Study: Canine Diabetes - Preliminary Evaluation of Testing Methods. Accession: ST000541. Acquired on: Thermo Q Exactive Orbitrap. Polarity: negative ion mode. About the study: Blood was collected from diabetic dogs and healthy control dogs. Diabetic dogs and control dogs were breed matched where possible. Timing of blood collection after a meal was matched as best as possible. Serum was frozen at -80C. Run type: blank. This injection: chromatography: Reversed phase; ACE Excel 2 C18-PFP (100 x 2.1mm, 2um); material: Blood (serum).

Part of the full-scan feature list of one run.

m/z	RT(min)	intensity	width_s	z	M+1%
152.992	0.64	3.3e4	2	-	-
825.846	0.64	3.1e5	2	-	-
860.342	0.64	1.3e5	1	-	-
724.368	0.64	1.2e5	2	-	-
994.808	0.64	1.1e5	2	1	62
723.360	0.64	6.1e4	2	-	-
722.362	0.64	5.4e4	2	-	-
617.853	0.64	5.4e4	1	-	-
689.366	0.64	5.3e4	2	-	-
920.791	0.64	5.1e4	1	-	-
756.354	0.64	4.7e4	2	-	-
893.834	0.64	1.7e5	2	2	63
755.855	0.64	1.6e5	2	-	-
824.839	0.64	1.4e5	2	-	-
792.355	0.64	1.3e5	2	-	-
758.360	0.64	1.2e5	2	-	-
826.348	0.64	1.0e5	1	-	-
656.379	0.64	9.5e4	1	-	-
757.354	0.64	8.2e4	1	-	-
582.846	0.64	7.5e4	2	-	-
202.913	0.64	5.1e4	1	-	-
622.385	0.64	5.1e4	1	-	-
859.336	0.64	4.7e4	1	-	-
695.861	0.64	4.6e4	1	-	-
963.330	0.65	2.3e5	1	1	22
657.387	0.65	2.2e5	1	-	-
927.826	0.65	2.1e5	2	2	60
519.900	0.65	1.2e5	2	-	-
623.394	0.65	8.0e4	2	2	64
892.826	0.65	8.0e4	2	-	-
254.916	0.65	1.9e5	1	-	-
96.960	0.65	1.7e5	1	-	-
113.981	0.65	1.2e5	2	-	-
164.948	0.65	1.2e5	1	-	-
390.892	0.65	1.0e5	1	-	-
458.880	0.65	9.0e4	1	-	-
186.929	0.65	8.5e4	1	-	-
594.855	0.65	8.0e4	1	-	-
730.831	0.65	6.3e4	1	-	-
526.869	0.65	6.0e4	1	-	-
236.916	0.66	2.8e5	1	-	-
372.891	0.66	1.5e5	1	-	-
148.944	0.66	1.4e5	1	-	-
602.702	0.66	3.0e5	1	-	-
284.846	0.66	2.3e5	1	-	-
486.786	0.66	1.5e5	1	-	-
476.757	0.67	3.3e5	1	-	-
832.539	0.67	2.9e5	1	-	-
714.626	0.67	2.8e5	1	-	-
292.852	0.67	2.8e5	1	-	-
660.660	0.67	2.6e5	1	-	-
132.868	0.67	2.6e5	1	-	-
654.673	0.67	1.9e5	1	-	-
824.509	0.67	3.3e5	1	-	-
704.598	0.67	3.2e5	1	1	58
613.644	0.67	3.0e5	1	-	-
610.627	0.67	2.9e5	2	-	-
643.622	0.67	2.5e5	2	-	-
677.615	0.67	2.5e5	1	1	56
619.657	0.67	2.5e5	1	-	-
618.659	0.67	2.4e5	1	-	-
134.865	0.67	2.3e5	1	-	-
551.669	0.67	2.3e5	2	-	-
615.641	0.67	2.3e5	1	-	-
585.663	0.67	2.2e5	1	-	-
766.551	0.67	2.1e5	2	-	-
614.643	0.67	2.1e5	1	-	-
612.645	0.67	2.0e5	1	-	-
826.507	0.67	2.0e5	2	-	-
673.599	0.67	1.8e5	2	-	-
594.674	0.67	1.8e5	1	-	-
735.574	0.67	1.7e5	1	-	-
701.580	0.67	1.7e5	1	-	-
762.550	0.67	1.7e5	2	-	-
644.634	0.67	1.6e5	1	-	-
676.616	0.67	1.6e5	1	-	-
164.927	0.67	1.5e5	1	-	-
645.621	0.67	9.9e4	2	-	-
642.610	0.67	2.8e5	1	-	-
666.587	0.67	2.6e5	2	-	-
820.508	0.67	2.5e5	2	-	-
526.683	0.67	2.4e5	2	-	-
515.681	0.67	2.3e5	2	-	-
468.725	0.67	2.2e5	2	-	-
758.522	0.67	2.2e5	2	-	-
550.672	0.67	2.1e5	2	-	-
760.535	0.67	2.1e5	1	-	-
695.561	0.67	2.0e5	2	-	-
730.557	0.67	2.0e5	1	-	-
731.559	0.67	1.9e5	1	1	64
726.544	0.67	1.9e5	2	-	-
555.686	0.67	1.7e5	1	-	-
556.684	0.67	1.4e5	1	-	-
880.468	0.67	1.3e5	1	-	-
876.443	0.67	1.2e5	1	-	-
848.471	0.67	1.2e5	1	-	-
754.525	0.68	3.3e5	2	1	60
691.552	0.68	3.3e5	2	-	-
932.399	0.68	2.2e5	1	-	-
836.440	0.68	2.2e5	2	-	-
718.513	0.68	2.2e5	2	-	-
722.527	0.68	2.1e5	2	-	-
781.487	0.68	1.9e5	2	1	65
723.528	0.68	1.9e5	2	-	-
573.637	0.68	1.7e5	2	-	-
811.470	0.68	1.5e5	2	-	-
783.499	0.68	1.4e5	2	-	-
700.561	0.68	3.1e5	2	-	-
720.530	0.68	3.0e5	2	-	-
715.515	0.68	2.9e5	2	-	-
693.549	0.68	2.9e5	2	-	-
546.655	0.68	2.8e5	2	-	-
667.587	0.68	2.8e5	2	-	-
809.465	0.68	2.7e5	2	-	-
749.507	0.68	2.6e5	2	-	-
832.425	0.68	2.6e5	2	-	-
611.624	0.68	2.5e5	1	-	-
725.544	0.68	2.3e5	1	-	-
719.524	0.68	2.1e5	2	-	-
764.553	0.68	2.0e5	2	-	-
759.536	0.68	1.9e5	1	-	-
870.439	0.68	1.9e5	2	1	75
482.684	0.68	1.9e5	2	-	-
778.486	0.68	1.8e5	1	-	-
777.474	0.68	1.6e5	2	-	-
813.479	0.68	1.6e5	2	-	-
728.544	0.68	1.4e5	1	-	-
481.685	0.68	1.3e5	2	-	-
936.411	0.68	1.0e5	1	-	-
608.631	0.68	3.2e5	2	-	-
577.629	0.68	3.0e5	1	-	-
506.652	0.68	2.8e5	1	-	-
872.440	0.68	2.8e5	2	-	-
918.358	0.68	2.7e5	2	-	-
545.657	0.68	2.6e5	2	-	-
400.738	0.68	2.5e5	3	-	-
839.445	0.68	2.2e5	2	1	65
780.485	0.68	2.2e5	2	-	-
874.438	0.68	2.1e5	2	-	-
547.653	0.68	2.1e5	2	-	-
487.698	0.68	1.9e5	2	-	-
483.683	0.68	1.8e5	2	-	-
976.320	0.68	1.7e5	1	-	-
563.609	0.68	1.7e5	1	-	-
94.900	0.68	1.5e5	3	-	-
885.371	0.68	1.3e5	1	-	-
931.396	0.68	1.3e5	1	-	-
810.480	0.69	3.2e5	2	-	-
692.547	0.69	3.0e5	2	-	-
540.642	0.69	2.7e5	2	-	-
835.431	0.69	2.6e5	2	-	-
924.370	0.69	2.5e5	2	1	74
779.486	0.69	2.1e5	2	-	-
928.389	0.69	2.0e5	2	-	-
716.515	0.69	2.9e5	2	-	-
665.571	0.69	2.6e5	2	-	-
801.440	0.69	2.4e5	1	-	-
980.322	0.69	2.0e5	2	-	-
867.423	0.69	1.9e5	2	1	88
890.381	0.69	1.3e5	1	-	-
891.384	0.69	1.2e5	2	-	-
552.668	0.69	1.2e5	2	-	-
920.364	0.69	3.3e5	2	1	55
829.415	0.69	3.0e5	3	1	83
567.601	0.69	3.0e5	2	-	-
717.513	0.69	2.9e5	2	-	-
834.428	0.69	2.8e5	2	-	-
542.638	0.69	2.4e5	2	-	-
721.530	0.69	2.4e5	2	-	-
838.444	0.69	2.3e5	2	-	-
477.670	0.69	2.3e5	2	-	-
342.779	0.69	2.1e5	2	-	-
775.472	0.69	2.0e5	2	-	-
930.393	0.69	1.9e5	2	-	-
776.471	0.69	1.9e5	2	-	-
844.457	0.69	1.8e5	2	-	-
888.374	0.69	1.7e5	1	-	-
724.540	0.69	1.5e5	2	-	-
934.404	0.69	1.4e5	2	-	-
539.643	0.69	1.2e5	1	-	-
480.663	0.69	1.1e5	1	-	-
281.830	0.69	1.1e5	2	-	-
803.451	0.70	3.0e5	2	-	-
801.435	0.70	2.9e5	1	-	-
509.641	0.70	2.9e5	2	-	-
833.428	0.70	2.9e5	2	-	-
685.529	0.70	2.8e5	2	-	-
978.324	0.70	2.5e5	2	-	-
774.472	0.70	2.4e5	2	-	-
860.410	0.70	2.3e5	3	1	70
807.458	0.70	2.3e5	2	-	-
710.502	0.70	2.3e5	2	-	-
837.442	0.70	2.2e5	2	-	-
919.360	0.70	2.2e5	2	-	-
915.351	0.70	2.0e5	2	-	-
866.413	0.70	2.0e5	2	-	-
773.468	0.70	1.9e5	2	-	-
576.612	0.70	1.8e5	2	-	-
284.821	0.70	1.8e5	2	-	-
975.308	0.70	1.5e5	1	-	-
711.502	0.70	3.1e5	2	-	-
916.350	0.70	3.1e5	2	1	58
712.499	0.70	2.9e5	2	-	-
858.395	0.70	2.4e5	2	1	84
478.668	0.70	2.2e5	2	-	-
535.628	0.70	2.2e5	2	-	-
479.665	0.70	2.1e5	1	-	-
536.627	0.70	2.0e5	2	-	-
537.625	0.70	2.0e5	2	-	-
982.326	0.70	1.3e5	2	-	-
534.630	0.70	1.2e5	1	-	-
771.456	0.70	3.1e5	1	1	63
887.372	0.70	2.2e5	2	-	-
889.376	0.70	2.0e5	2	-	-
908.342	0.71	3.0e5	1	1	62
880.361	0.71	2.9e5	1	-	-
475.650	0.71	2.1e5	1	-	-
533.609	0.71	2.0e5	1	-	-
820.408	0.71	1.6e5	1	-	-
944.316	0.71	1.5e5	1	-	-
704.488	0.71	3.3e5	1	-	-
532.610	0.71	3.3e5	1	-	-
732.468	0.71	3.3e5	1	-	-
472.654	0.71	3.1e5	1	-	-
881.360	0.71	3.0e5	1	-	-
471.656	0.71	3.0e5	1	-	-
974.294	0.71	2.8e5	1	-	-
672.514	0.71	2.7e5	1	-	-
530.613	0.71	2.7e5	1	-	-
966.300	0.71	2.6e5	1	-	-
770.456	0.71	2.6e5	3	-	-
885.355	0.71	2.5e5	1	-	-
762.449	0.71	2.4e5	1	-	-
848.386	0.71	2.1e5	1	-	-
879.362	0.71	1.9e5	1	-	-
334.748	0.71	1.7e5	1	-	-
392.708	0.71	1.8e5	1	-	-
216.833	0.71	1.6e5	1	-	-
510.621	0.71	1.5e5	1	-	-
938.324	0.71	9.7e4	1	-	-
276.789	0.71	8.5e4	1	-	-
284.846	0.71	1.4e5	1	-	-
344.801	0.71	4.9e4	2	-	-
286.843	0.72	1.3e5	2	-	-
148.856	0.72	1.0e5	2	-	-
134.895	0.72	8.0e4	2	-	-
342.804	0.72	4.3e4	1	-	-
221.070	0.72	1.3e5	4	-	-
189.989	0.72	7.4e4	1	-	-
228.864	0.72	4.6e4	1	-	-
223.067	0.72	4.1e4	2	-	-
172.843	0.73	3.0e5	3	-	-
180.860	0.73	2.9e5	1	-	-
178.859	0.73	2.0e5	1	-	-
81.978	0.73	1.8e5	5	-	-
257.819	0.73	1.7e5	1	-	-
255.822	0.73	1.7e5	1	-	-
177.860	0.73	1.7e5	1	-	-
174.861	0.73	1.6e5	1	-	-
148.891	0.73	1.4e5	1	-	-
179.860	0.73	1.1e5	1	-	-
182.862	0.73	1.1e5	1	-	-
134.918	0.73	8.5e4	2	-	-
169.834	0.73	8.2e4	1	-	-
172.831	0.73	7.5e4	1	-	-
171.847	0.73	6.5e4	1	-	-
259.816	0.73	5.7e4	1	-	-
190.856	0.73	5.7e4	1	-	-
178.884	0.73	5.3e4	1	-	-
166.855	0.73	5.2e4	1	-	-
194.853	0.73	4.5e4	1	-	-
209.850	0.73	4.3e4	1	-	-
114.955	0.73	4.2e4	1	-	-
167.854	0.73	4.0e4	1	-	-
184.858	0.73	3.9e4	1	-	-
215.868	0.73	3.7e4	1	-	-
171.832	0.73	3.7e4	1	-	-
226.869	0.73	3.6e4	1	-	-
136.892	0.73	3.5e4	1	-	-
184.845	0.73	3.4e4	1	-	-
205.839	0.73	2.7e5	1	-	-
207.837	0.73	2.6e5	1	-	-
153.869	0.73	2.5e5	2	1	20
132.030	0.73	2.3e5	2	-	-
134.865	0.73	1.8e5	4	-	-
132.868	0.73	1.7e5	3	-	-
209.834	0.73	1.1e5	1	-	-
125.873	0.73	8.7e4	2	-	-
179.841	0.73	8.2e4	1	-	-
192.898	0.73	7.5e4	1	-	-
170.833	0.73	7.2e4	7	-	-
177.845	0.73	7.2e4	2	-	-
136.863	0.73	6.5e4	3	-	-
174.964	0.73	6.4e4	1	-	-
196.855	0.73	6.2e4	1	-	-
157.863	0.73	6.1e4	1	-	-
194.895	0.73	5.8e4	1	-	-
231.802	0.73	5.7e4	2	-	-
127.870	0.73	5.2e4	3	-	-
142.910	0.73	4.9e4	1	-	-
192.854	0.73	4.1e4	1	-	-
161.850	0.73	4.0e4	1	-	-
174.828	0.73	3.7e4	1	-	-
163.847	0.73	3.6e4	1	-	-
196.892	0.73	3.5e4	1	-	-
186.842	0.73	3.4e4	1	-	-
181.857	0.73	3.2e4	1	-	-
234.801	0.74	1.1e5	2	-	-
180.831	0.74	1.1e5	3	-	-
119.947	0.74	7.7e4	3	-	-
148.990	0.74	5.2e4	4	-	-
236.969	0.74	3.7e4	1	-	-
178.834	0.74	3.1e5	3	-	-
223.849	0.74	2.8e5	3	1	12
221.852	0.74	2.5e5	3	-	-
174.840	0.74	2.0e5	3	-	-
174.986	0.74	1.5e5	2	-	-
233.800	0.74	8.8e4	2	-	-
222.853	0.74	7.9e4	3	-	-
230.801	0.74	7.8e4	2	-	-
228.803	0.74	6.5e4	2	-	-
235.799	0.74	4.9e4	2	-	-
185.875	0.74	3.3e4	1	-	-
215.033	0.74	2.7e5	3	1	6
236.799	0.74	9.7e4	2	-	-
232.800	0.74	9.6e4	2	-	-
173.990	0.74	8.4e4	2	-	-
187.861	0.74	5.7e4	3	-	-
96.969	0.75	1.7e5	1	-	-
105.017	0.75	1.0e5	2	-	-
252.844	0.75	8.5e4	2	-	-
249.775	0.75	6.2e4	3	-	-
251.774	0.75	6.2e4	3	-	-
190.002	0.75	5.8e4	2	-	-
229.882	0.75	5.4e4	2	-	-
104.021	0.75	5.0e4	2	-	-
246.846	0.75	4.7e4	2	-	-
254.845	0.75	3.7e4	2	-	-
247.778	0.75	3.6e4	2	-	-
250.777	0.75	3.6e4	2	-	-
234.009	0.75	3.5e4	1	-	-
246.009	0.75	2.9e5	2	-	-
245.012	0.75	1.3e5	2	-	-
175.009	0.75	9.3e4	2	-	-
190.999	0.75	8.2e4	2	-	-
253.774	0.75	7.1e4	2	-	-
255.772	0.75	6.7e4	3	-	-
220.855	0.75	6.1e4	3	-	-
250.843	0.75	5.5e4	2	-	-
648.874	0.75	5.3e4	3	-	-
290.016	0.75	5.0e4	2	-	-
139.001	0.75	4.8e4	2	-	-
131.013	0.75	4.5e4	2	-	-
254.772	0.75	4.3e4	2	-	-
257.771	0.75	4.2e4	2	-	-
248.843	0.75	4.2e4	2	-	-
249.844	0.75	4.2e4	3	-	-
291.012	0.75	4.1e4	1	-	-
98.949	0.75	4.0e4	4	-	-
235.005	0.75	3.7e4	1	-	-
251.844	0.75	3.7e4	2	-	-
267.856	0.75	3.6e4	2	-	-
221.009	0.75	3.4e4	2	-	-
189.858	0.75	3.3e4	3	-	-
199.731	0.75	3.2e4	2	-	-
114.984	0.75	3.0e5	3	-	-
247.005	0.75	2.8e5	2	-	-
252.774	0.75	5.2e4	3	-	-
213.018	0.75	4.8e4	2	-	-
231.879	0.75	3.7e4	2	-	-
172.006	0.76	1.0e5	3	-	-
232.012	0.76	8.0e4	1	-	-
113.988	0.76	7.2e4	3	-	-
214.014	0.76	5.8e4	2	-	-
184.006	0.76	3.6e4	3	-	-
131.999	0.76	2.7e5	4	-	-
215.995	0.76	1.0e5	3	-	-
233.009	0.76	6.7e4	2	-	-
244.972	0.76	3.4e4	2	-	-
241.758	0.76	1.7e5	3	-	-
78.918	0.76	1.0e5	4	-	-
188.006	0.76	1.0e5	1	-	-
239.760	0.76	9.3e4	3	-	-
207.012	0.76	4.3e4	1	-	-
340.683	0.76	3.9e4	1	-	-
189.002	0.77	2.1e5	2	-	-
243.755	0.77	1.2e5	3	-	-
208.786	0.77	3.5e4	2	-	-
203.983	0.77	1.2e5	3	-	-
163.005	0.77	1.1e5	2	-	-
146.046	0.77	1.1e5	2	-	-
206.789	0.77	7.1e4	3	-	-
174.942	0.77	6.5e4	6	-	-
178.878	0.77	4.4e4	4	-	-
98.967	0.78	6.6e4	5	-	-
245.752	0.78	4.4e4	3	-	-
180.875	0.78	3.8e4	4	-	-
130.925	0.78	3.5e4	4	-	-
96.969	0.78	2.6e5	3	-	-
148.864	0.78	7.0e4	5	-	-
